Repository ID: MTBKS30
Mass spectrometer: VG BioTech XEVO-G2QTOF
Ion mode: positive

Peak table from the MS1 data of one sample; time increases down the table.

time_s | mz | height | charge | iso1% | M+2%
475 | 188.961 | 1.4e2 | - | - | -
475 | 295.227 | 2.3e2 | - | - | -
475 | 158.958 | 3.5e2 | - | - | -
475 | 112.520 | 2.1e2 | - | - | -
475 | 532.332 | 1.9e2 | - | - | -
475 | 199.166 | 1.4e2 | - | - | -
475 | 487.270 | 1.4e2 | - | - | -
475 | 224.165 | 2.4e2 | - | - | -
475 | 169.978 | 1.8e2 | - | - | -
475 | 199.169 | 1.3e2 | - | - | -
476 | 1003.333 | 1.7e2 | 2 | 68 | -
476 | 225.183 | 1.4e2 | - | - | -
476 | 525.231 | 1.8e2 | - | - | -
476 | 223.985 | 1.8e2 | - | - | -
477 | 517.321 | 2.0e2 | - | - | -
477 | 489.322 | 1.6e2 | - | - | -
478 | 170.088 | 5.1e2 | - | - | -
478 | 963.523 | 4.6e2 | - | - | -
478 | 275.607 | 4.1e2 | - | - | -
478 | 986.582 | 3.9e2 | - | - | -
478 | 517.333 | 3.3e2 | 1 | 32 | -
478 | 276.608 | 3.0e2 | - | - | -
478 | 980.537 | 2.8e2 | - | - | -
478 | 500.235 | 2.5e2 | - | - | -
478 | 511.227 | 2.4e2 | - | - | -
478 | 258.633 | 1.7e2 | - | - | -
479 | 489.300 | 4.5e2 | - | - | -
479 | 923.527 | 3.3e2 | 1 | 75 | -
479 | 157.101 | 2.1e2 | - | - | -
479 | 259.133 | 1.9e2 | - | - | -
479 | 265.158 | 1.6e2 | - | - | -
479 | 618.323 | 1.3e2 | - | - | -
481 | 514.315 | 2.6e2 | - | - | -
481 | 156.991 | 2.1e2 | - | - | -
481 | 502.312 | 1.4e2 | - | - | -
482 | 455.277 | 3.7e2 | - | - | -
482 | 130.051 | 2.3e2 | - | - | -
482 | 472.305 | 2.0e2 | - | - | -
482 | 438.277 | 1.6e2 | - | - | -
482 | 295.223 | 1.4e2 | - | - | -
483 | 188.957 | 2.2e2 | - | - | -
483 | 110.019 | 2.1e2 | - | - | -
483 | 90.507 | 3.7e2 | - | - | -
483 | 454.258 | 2.5e2 | - | - | -
483 | 186.983 | 2.5e2 | - | - | -
483 | 437.268 | 3.5e2 | - | - | -
483 | 473.309 | 1.3e2 | - | - | -
483 | 139.987 | 4.3e2 | - | - | -
483 | 163.041 | 1.8e2 | - | - | -
483 | 149.931 | 1.7e2 | - | - | -
484 | 269.211 | 2.0e2 | - | - | -
484 | 140.994 | 1.5e2 | - | - | -
484 | 224.167 | 1.8e2 | - | - | -
484 | 251.209 | 1.8e2 | - | - | -
484 | 500.339 | 1.6e2 | - | - | -
484 | 90.505 | 4.3e2 | - | - | -
484 | 147.931 | 2.3e2 | - | - | -
484 | 281.243 | 2.3e2 | - | - | -
484 | 156.995 | 1.9e2 | - | - | -
484 | 488.311 | 1.9e2 | - | - | -
484 | 169.978 | 1.8e2 | - | - | -
484 | 223.989 | 1.8e2 | - | - | -
484 | 472.311 | 1.7e2 | - | - | -
484 | 251.195 | 1.4e2 | - | - | -
484 | 148.058 | 1.4e2 | - | - | -
484 | 285.189 | 3.0e2 | - | - | -
484 | 275.608 | 1.9e2 | - | - | -
484 | 157.997 | 1.5e2 | - | - | -
484 | 156.986 | 1.3e2 | - | - | -
485 | 112.518 | 2.6e2 | - | - | -
485 | 158.964 | 2.2e2 | - | - | -
485 | 267.178 | 3.6e2 | - | - | -
485 | 148.062 | 1.3e2 | - | - | -
485 | 131.534 | 1.3e2 | - | - | -
485 | 186.979 | 2.2e2 | - | - | -
485 | 195.994 | 1.5e2 | - | - | -
486 | 281.248 | 3.7e2 | - | - | -
486 | 171.149 | 1.6e2 | - | - | -
486 | 153.126 | 1.5e2 | - | - | -
486 | 129.128 | 2.6e2 | - | - | -
486 | 113.015 | 2.1e2 | - | - | -
486 | 130.007 | 1.7e2 | - | - | -
487 | 186.982 | 2.8e2 | - | - | -
487 | 141.984 | 2.5e2 | - | - | -
487 | 251.203 | 1.5e2 | - | - | -
487 | 467.239 | 2.4e2 | - | - | -
487 | 269.197 | 1.8e2 | - | - | -
487 | 227.197 | 1.5e2 | - | - | -
487 | 184.985 | 5.4e2 | - | - | -
487 | 279.229 | 1.8e2 | - | - | -
487 | 158.000 | 3.7e2 | - | - | -
487 | 450.230 | 2.8e2 | - | - | -
487 | 224.161 | 1.7e2 | - | - | -
487 | 130.010 | 1.6e2 | - | - | -
488 | 450.241 | 2.3e2 | - | - | -
488 | 186.984 | 1.6e2 | - | - | -
488 | 110.021 | 2.8e2 | - | - | -
488 | 419.260 | 1.5e2 | - | - | -
488 | 130.966 | 1.3e2 | - | - | -
488 | 163.038 | 2.2e2 | - | - | -
488 | 493.242 | 1.5e2 | - | - | -
488 | 281.257 | 1.4e2 | - | - | -
488 | 139.983 | 1.4e2 | - | - | -
489 | 281.245 | 3.7e2 | - | - | -
489 | 147.930 | 1.8e2 | - | - | -
490 | 472.303 | 2.5e2 | - | - | -
490 | 149.931 | 1.9e2 | - | - | -
490 | 148.060 | 1.8e2 | - | - | -
490 | 288.116 | 1.8e2 | - | - | -
490 | 500.334 | 1.7e2 | - | - | -
490 | 417.235 | 1.7e2 | - | - | -
490 | 199.168 | 1.6e2 | - | - | -
490 | 438.284 | 1.3e2 | - | - | -
491 | 213.184 | 1.9e2 | - | - | -
491 | 449.226 | 3.6e2 | - | - | -
491 | 90.505 | 3.3e2 | - | - | -
491 | 130.006 | 1.8e2 | - | - | -
491 | 437.262 | 2.6e2 | - | - | -
491 | 500.302 | 2.5e2 | - | - | -
491 | 454.272 | 3.0e2 | - | - | -
491 | 407.219 | 2.1e2 | - | - | -
492 | 470.291 | 5.5e2 | - | - | -
492 | 265.158 | 4.3e2 | 1 | 30 | -
492 | 507.222 | 3.8e2 | - | - | -
492 | 186.980 | 2.8e2 | - | - | -
492 | 169.081 | 1.8e2 | - | - | -
492 | 190.960 | 1.4e2 | - | - | -
492 | 454.281 | 1.4e2 | - | - | -
492 | 498.313 | 3.1e2 | - | - | -
492 | 417.243 | 2.6e2 | - | - | -
492 | 498.331 | 2.3e2 | - | - | -
492 | 91.503 | 1.6e2 | - | - | -
492 | 469.253 | 1.5e2 | - | - | -
492 | 267.179 | 2.5e2 | - | - | -
492 | 469.265 | 2.3e2 | - | - | -
492 | 169.981 | 1.8e2 | - | - | -
492 | 169.086 | 2.5e2 | - | - | -
492 | 110.021 | 1.9e2 | - | - | -
492 | 171.149 | 1.5e2 | - | - | -
493 | 326.243 | 3.0e2 | - | - | -
493 | 471.296 | 2.3e2 | - | - | -
493 | 281.247 | 2.2e2 | - | - | -
493 | 156.990 | 2.1e2 | - | - | -
493 | 500.294 | 1.7e2 | - | - | -
493 | 140.993 | 1.6e2 | - | - | -
493 | 186.953 | 1.3e2 | - | - | -
493 | 139.988 | 4.3e2 | - | - | -
493 | 307.229 | 2.6e2 | - | - | -
493 | 436.247 | 2.5e2 | - | - | -
493 | 251.195 | 2.1e2 | - | - | -
493 | 215.179 | 2.1e2 | - | - | -
493 | 272.113 | 1.9e2 | - | - | -
493 | 269.185 | 3.4e2 | - | - | -
493 | 525.234 | 2.6e2 | - | - | -
493 | 147.930 | 1.8e2 | - | - | -
494 | 498.321 | 3.2e2 | - | - | -
494 | 269.190 | 2.8e2 | - | - | -
494 | 469.273 | 2.1e2 | - | - | -
494 | 148.057 | 1.6e2 | - | - | -
494 | 295.221 | 1.6e2 | - | - | -
494 | 165.981 | 1.5e2 | - | - | -
494 | 234.196 | 1.3e2 | - | - | -
495 | 190.956 | 2.5e2 | - | - | -
495 | 224.161 | 1.4e2 | - | - | -
495 | 1007.067 | 1.6e2 | - | - | -
495 | 156.995 | 1.4e2 | - | - | -
495 | 281.245 | 2.7e2 | - | - | -
495 | 141.982 | 2.0e2 | - | - | -
495 | 130.007 | 1.7e2 | - | - | -
495 | 285.182 | 3.2e2 | - | - | -
496 | 153.130 | 1.6e2 | - | - | -
496 | 455.274 | 3.7e2 | - | - | -
496 | 435.260 | 2.8e2 | - | - | -
496 | 142.121 | 1.9e2 | - | - | -
496 | 437.271 | 4.1e2 | - | - | -
496 | 490.316 | 3.1e2 | - | - | -
496 | 91.501 | 2.2e2 | - | - | -
497 | 511.255 | 1.6e2 | - | - | -
497 | 267.174 | 4.3e2 | - | - | -
497 | 169.086 | 2.0e2 | - | - | -
497 | 112.519 | 3.0e2 | - | - | -
497 | 490.323 | 2.9e2 | 1 | 45 | -
497 | 286.186 | 2.3e2 | - | - | -
497 | 455.288 | 2.1e2 | - | - | -
497 | 279.232 | 3.5e2 | - | - | -
497 | 295.229 | 1.3e2 | - | - | -
498 | 518.352 | 4.3e2 | - | - | -
498 | 186.982 | 2.8e2 | - | - | -
498 | 251.198 | 1.5e2 | - | - | -
498 | 130.047 | 1.3e2 | - | - | -
498 | 111.116 | 2.2e2 | - | - | -
498 | 169.091 | 1.9e2 | - | - | -
498 | 125.096 | 1.4e2 | - | - | -
498 | 171.102 | 4.7e2 | - | - | -
498 | 297.238 | 1.5e2 | - | - | -
498 | 199.171 | 2.7e2 | - | - | -
498 | 419.257 | 2.3e2 | - | - | -
498 | 511.265 | 1.5e2 | - | - | -
498 | 470.293 | 1.3e2 | - | - | -
498 | 227.201 | 1.3e2 | - | - | -
498 | 140.994 | 2.0e2 | - | - | -
498 | 169.979 | 1.6e2 | - | - | -
498 | 94.044 | 1.5e2 | - | - | -
499 | 267.166 | 1.6e2 | - | - | -
499 | 519.351 | 1.4e2 | - | - | -
499 | 199.167 | 2.6e2 | - | - | -
499 | 91.503 | 2.5e2 | - | - | -
499 | 147.929 | 1.6e2 | - | - | -
499 | 142.993 | 1.4e2 | - | - | -
499 | 101.069 | 1.3e2 | - | - | -
500 | 148.061 | 1.3e2 | - | - | -
501 | 90.505 | 5.0e2 | - | - | -
501 | 110.019 | 2.1e2 | - | - | -
501 | 295.231 | 2.0e2 | - | - | -
501 | 156.994 | 1.9e2 | - | - | -
501 | 223.992 | 1.5e2 | - | - | -
501 | 269.210 | 1.5e2 | - | - | -
501 | 131.533 | 1.9e2 | - | - | -
501 | 142.119 | 1.5e2 | - | - | -
501 | 213.185 | 1.4e2 | - | - | -
501 | 112.516 | 1.5e2 | - | - | -
502 | 156.986 | 1.4e2 | - | - | -
502 | 130.008 | 2.4e2 | - | - | -
502 | 182.964 | 1.6e2 | - | - | -
502 | 367.149 | 3.3e2 | - | - | -
502 | 140.996 | 1.7e2 | - | - | -
502 | 443.313 | 4.0e2 | - | - | -
502 | 325.239 | 1.8e2 | - | - | -
502 | 130.051 | 1.7e2 | - | - | -
502 | 169.085 | 1.5e2 | - | - | -
503 | 267.177 | 3.2e2 | - | - | -
503 | 279.235 | 2.3e2 | - | - | -
503 | 223.988 | 2.2e2 | - | - | -
503 | 261.224 | 1.9e2 | - | - | -
503 | 368.154 | 1.7e2 | - | - | -
503 | 224.168 | 1.4e2 | - | - | -
503 | 281.249 | 4.7e2 | - | - | -
503 | 335.255 | 1.9e2 | - | - | -
503 | 163.044 | 1.8e2 | - | - | -
503 | 131.537 | 1.6e2 | - | - | -
503 | 343.229 | 1.3e2 | - | - | -
504 | 163.037 | 2.6e2 | - | - | -
504 | 165.981 | 1.5e2 | - | - | -
504 | 190.957 | 2.1e2 | - | - | -
504 | 182.958 | 1.7e2 | - | - | -
504 | 111.519 | 2.8e2 | - | - | -
504 | 158.007 | 1.9e2 | - | - | -
505 | 184.983 | 4.5e2 | - | - | -
505 | 453.257 | 2.8e2 | - | - | -
505 | 112.519 | 2.2e2 | - | - | -
505 | 109.521 | 1.4e2 | - | - | -
505 | 251.199 | 1.3e2 | - | - | -
505 | 267.172 | 4.3e2 | - | - | -
505 | 279.231 | 3.0e2 | - | - | -
505 | 188.959 | 2.2e2 | - | - | -
505 | 211.169 | 1.6e2 | - | - | -
505 | 186.977 | 2.0e2 | - | - | -
505 | 227.200 | 1.7e2 | - | - | -
505 | 343.225 | 1.4e2 | - | - | -
505 | 186.986 | 2.0e2 | - | - | -
505 | 140.992 | 1.4e2 | - | - | -
506 | 111.522 | 4.2e2 | - | - | -
506 | 195.994 | 2.0e2 | - | - | -
506 | 509.221 | 1.3e2 | - | - | -
506 | 184.987 | 4.9e2 | - | - | -
506 | 139.986 | 3.7e2 | - | - | -
506 | 488.301 | 1.8e2 | - | - | -
506 | 295.225 | 1.6e2 | - | - | -
506 | 130.964 | 1.5e2 | - | - | -
506 | 281.247 | 3.1e2 | - | - | -
507 | 279.233 | 3.0e2 | - | - | -
507 | 149.928 | 2.2e2 | - | - | -
507 | 91.506 | 1.9e2 | - | - | -
507 | 158.001 | 3.0e2 | - | - | -
507 | 163.040 | 2.1e2 | - | - | -
507 | 224.163 | 1.6e2 | - | - | -
507 | 90.510 | 2.6e2 | - | - | -
508 | 186.981 | 2.4e2 | - | - | -
508 | 149.931 | 1.6e2 | - | - | -
508 | 184.983 | 5.7e2 | - | - | -
508 | 111.521 | 4.8e2 | - | - | -
508 | 335.203 | 1.8e2 | - | - | -
508 | 163.032 | 1.3e2 | - | - | -
509 | 265.161 | 2.7e2 | - | - | -
509 | 158.963 | 2.2e2 | - | - | -
509 | 147.932 | 1.9e2 | - | - | -
509 | 476.281 | 3.9e2 | 1 | 25 | -
509 | 470.280 | 2.8e2 | - | - | -
509 | 470.296 | 2.2e2 | - | - | -
509 | 140.997 | 1.8e2 | - | - | -
509 | 148.059 | 1.5e2 | - | - | -
509 | 182.960 | 1.4e2 | - | - | -
509 | 156.990 | 2.4e2 | - | - | -
509 | 195.993 | 1.7e2 | - | - | -
509 | 130.968 | 1.5e2 | - | - | -
509 | 436.263 | 2.8e2 | - | - | -
511 | 491.222 | 3.4e2 | - | - | -
511 | 110.020 | 3.4e2 | - | - | -
511 | 113.017 | 3.2e2 | - | - | -
511 | 297.243 | 2.5e2 | - | - | -
511 | 484.310 | 2.2e2 | - | - | -
511 | 102.032 | 1.8e2 | - | - | -
511 | 182.962 | 1.3e2 | - | - | -
511 | 186.958 | 1.3e2 | - | - | -
511 | 519.328 | 4.3e2 | - | - | -
511 | 227.201 | 2.0e2 | - | - | -
511 | 335.197 | 1.6e2 | - | - | -
511 | 91.503 | 1.5e2 | - | - | -
511 | 251.200 | 1.4e2 | - | - | -
511 | 491.206 | 1.9e2 | - | - | -
512 | 455.277 | 1.6e2 | - | - | -
512 | 267.172 | 2.8e2 | - | - | -
513 | 139.988 | 4.7e2 | - | - | -
513 | 470.288 | 2.6e2 | - | - | -
513 | 295.234 | 1.4e2 | - | - | -
513 | 297.244 | 3.3e2 | - | - | -
513 | 281.248 | 2.6e2 | - | - | -
514 | 499.324 | 1.5e2 | - | - | -
514 | 142.123 | 1.4e2 | - | - | -
514 | 224.164 | 1.3e2 | - | - | -
514 | 498.313 | 3.8e2 | - | - | -
514 | 158.962 | 3.6e2 | - | - | -
514 | 519.317 | 2.3e2 | - | - | -
514 | 223.992 | 1.7e2 | - | - | -
514 | 335.205 | 1.4e2 | - | - | -
514 | 171.149 | 1.6e2 | - | - | -
515 | 188.957 | 2.6e2 | - | - | -
515 | 169.087 | 1.7e2 | - | - | -
515 | 213.146 | 3.0e2 | - | - | -
515 | 453.258 | 1.4e2 | - | - | -
515 | 297.239 | 2.8e2 | - | - | -
515 | 149.932 | 2.0e2 | - | - | -
515 | 114.017 | 1.5e2 | - | - | -
515 | 188.960 | 1.3e2 | - | - | -
515 | 91.503 | 2.1e2 | - | - | -
515 | 213.189 | 1.7e2 | - | - | -
516 | 190.960 | 1.5e2 | - | - | -
516 | 169.977 | 1.4e2 | - | - | -
516 | 279.230 | 4.2e2 | - | - | -
516 | 227.199 | 1.5e2 | - | - | -
516 | 353.270 | 3.2e2 | - | - | -
516 | 281.245 | 3.2e2 | - | - | -
517 | 90.509 | 2.9e2 | - | - | -
517 | 158.004 | 2.3e2 | - | - | -
517 | 251.197 | 1.9e2 | - | - | -
517 | 148.059 | 2.0e2 | - | - | -
517 | 498.328 | 1.4e2 | - | - | -
518 | 275.202 | 1.5e2 | - | - | -
518 | 284.907 | 1.5e2 | - | - | -
518 | 90.506 | 5.9e2 | - | - | -
518 | 110.020 | 2.1e2 | - | - | -
518 | 130.047 | 1.9e2 | - | - | -
518 | 147.930 | 2.0e2 | - | - | -
518 | 131.532 | 1.8e2 | - | - | -
518 | 470.277 | 1.5e2 | - | - | -
518 | 160.981 | 1.4e2 | - | - | -
519 | 469.264 | 2.1e2 | - | - | -
519 | 163.037 | 2.5e2 | - | - | -
519 | 335.200 | 2.0e2 | - | - | -
519 | 227.201 | 2.2e2 | - | - | -
519 | 293.206 | 2.0e2 | - | - | -
519 | 213.185 | 2.0e2 | - | - | -
519 | 147.934 | 1.4e2 | - | - | -
519 | 293.219 | 1.9e2 | - | - | -
520 | 158.001 | 2.0e2 | - | - | -
520 | 223.988 | 1.8e2 | - | - | -
520 | 195.991 | 1.6e2 | - | - | -
520 | 169.083 | 1.4e2 | - | - | -
521 | 500.339 | 2.1e2 | - | - | -
521 | 199.169 | 1.9e2 | - | - | -
521 | 111.521 | 4.6e2 | - | - | -
521 | 224.162 | 2.1e2 | - | - | -
522 | 437.271 | 5.2e2 | - | - | -
522 | 149.928 | 1.9e2 | - | - | -
522 | 147.928 | 1.5e2 | - | - | -
522 | 130.009 | 1.5e2 | - | - | -
522 | 188.961 | 2.2e2 | - | - | -
522 | 158.966 | 1.9e2 | - | - | -
522 | 182.960 | 1.6e2 | - | - | -
522 | 142.123 | 1.5e2 | - | - | -
522 | 165.982 | 1.4e2 | - | - | -
522 | 186.956 | 1.4e2 | - | - | -
522 | 90.511 | 1.5e2 | - | - | -
523 | 518.326 | 4.8e2 | 1 | 40 | -
523 | 156.989 | 2.7e2 | - | - | -
523 | 438.274 | 2.2e2 | - | - | -
523 | 472.310 | 1.8e2 | - | - | -
523 | 102.033 | 1.5e2 | - | - | -
523 | 163.039 | 3.6e2 | - | - | -
524 | 518.332 | 3.1e2 | - | - | -
524 | 140.995 | 1.7e2 | - | - | -
524 | 158.959 | 2.2e2 | - | - | -
524 | 227.200 | 1.6e2 | - | - | -
524 | 281.249 | 2.4e2 | - | - | -
524 | 1004.569 | 1.4e2 | - | - | -
525 | 281.244 | 2.2e2 | - | - | -
525 | 91.503 | 2.6e2 | - | - | -
525 | 224.161 | 2.0e2 | - | - | -
525 | 223.993 | 1.9e2 | - | - | -
525 | 518.315 | 3.3e2 | - | - | -
